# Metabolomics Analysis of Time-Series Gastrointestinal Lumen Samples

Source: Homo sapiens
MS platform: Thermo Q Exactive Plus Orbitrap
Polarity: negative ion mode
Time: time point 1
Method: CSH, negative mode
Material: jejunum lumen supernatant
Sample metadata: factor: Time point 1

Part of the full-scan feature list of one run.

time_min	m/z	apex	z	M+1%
0.71	234.8705	9.9e4	-	-
0.71	135.0342	1.9e5	-	-
0.71	194.9044	1.5e5	-	-
0.72	393.1697	4.1e5	1	31
0.72	369.1253	3.2e5	-	-
0.72	141.9808	1.6e5	-	-
0.72	395.1493	1.5e5	-	-
0.72	178.9435	1.4e5	-	-
0.72	299.0048	1.1e5	-	-
0.73	144.9728	2.5e5	-	-
0.73	137.0258	1.6e5	-	-
0.73	379.1543	1.2e5	-	-
0.73	175.9515	1.0e5	-	-
0.74	222.9508	7.5e4	-	-
0.74	212.0923	3.4e5	-	-
0.75	229.1796	3.8e5	-	-
0.75	183.0108	1.9e5	-	-
0.76	236.9149	2.3e5	-	-
0.76	368.2451	2.0e5	-	-
0.76	290.9023	1.7e5	-	-
0.76	213.1354	1.3e5	-	-
0.77	172.9517	5.9e4	-	-
0.77	139.0383	2.1e5	-	-
0.77	336.9626	9.2e4	-	-
0.79	212.0477	2.6e5	-	-
0.79	212.9257	2.6e5	-	-
0.79	212.0957	2.2e5	-	-
0.79	211.2263	2.1e5	-	-
0.79	212.1023	1.3e5	-	-
0.79	213.0183	1.2e5	-	-
0.79	294.8866	7.8e4	-	-
0.79	212.0390	6.1e4	-	-
0.80	192.0581	8.4e4	-	-
0.80	116.9707	2.3e5	-	-
0.80	240.8692	1.5e5	-	-
0.80	116.0237	1.0e5	-	-
0.80	268.9000	8.8e4	-	-
0.80	352.9275	7.6e4	-	-
0.82	204.9400	1.0e5	-	-
0.82	474.8515	1.0e5	-	-
0.82	276.9417	9.1e4	-	-
0.82	141.0183	8.4e4	-	-
0.83	203.9439	1.2e5	-	-
0.83	215.0806	7.8e4	-	-
0.84	212.0991	2.0e5	-	-
0.84	370.8669	1.0e5	-	-
0.84	421.2250	8.7e4	-	-
0.85	156.9957	1.5e5	-	-
0.85	336.9083	9.9e4	-	-
0.86	414.8856	1.6e5	-	-
0.87	211.2234	1.4e5	-	-
0.87	260.9156	1.2e5	-	-
0.87	238.9103	1.0e5	-	-
0.87	115.0019	1.0e5	-	-
0.87	383.1416	8.7e4	-	-
0.87	215.0805	6.6e4	-	-
0.87	201.9479	1.7e5	-	-
0.88	139.0053	2.5e5	-	-
0.88	212.1242	2.1e5	-	-
0.88	292.9445	2.0e5	-	-
0.89	499.1472	9.4e4	-	-
0.89	290.9026	7.8e4	-	-
0.90	407.1854	1.0e5	-	-
0.91	434.9304	1.0e5	-	-
0.92	214.0646	1.4e5	-	-
0.92	223.0187	9.8e4	-	-
0.93	213.1342	1.3e5	-	-
0.93	220.9550	9.1e4	-	-
0.93	211.0658	9.0e4	-	-
0.93	212.9256	2.3e5	-	-
0.93	211.2267	1.7e5	-	-
0.94	200.9483	2.0e5	-	-
0.94	212.0480	1.4e5	-	-
0.94	204.9690	7.7e4	-	-
0.94	172.9603	6.5e4	-	-
0.95	212.0513	1.9e5	-	-
0.96	114.9345	2.6e5	-	-
0.98	199.1690	1.5e5	-	-
0.98	367.2141	8.6e4	-	-
0.98	312.8967	9.0e4	-	-
0.99	434.8595	1.1e5	-	-
0.99	220.0187	1.3e5	-	-
0.99	271.1693	1.1e5	-	-
0.99	157.0853	7.9e4	-	-
0.99	174.9604	7.5e4	-	-
1.00	336.8971	1.2e5	-	-
1.00	242.9839	1.2e5	-	-
1.01	480.3787	1.4e5	-	-
1.01	123.9702	8.9e4	-	-
1.01	135.0341	2.0e5	-	-
1.01	171.1374	1.5e5	-	-
1.03	411.2403	1.1e5	-	-
1.03	141.0181	8.6e4	-	-
1.04	307.1934	3.4e5	1	9
1.05	456.3341	1.3e5	-	-
1.05	126.9995	3.4e5	-	-
1.05	233.1534	1.3e5	-	-
1.05	297.2421	1.1e5	-	-
1.06	337.2039	3.1e5	-	-
1.06	142.0393	9.2e4	-	-
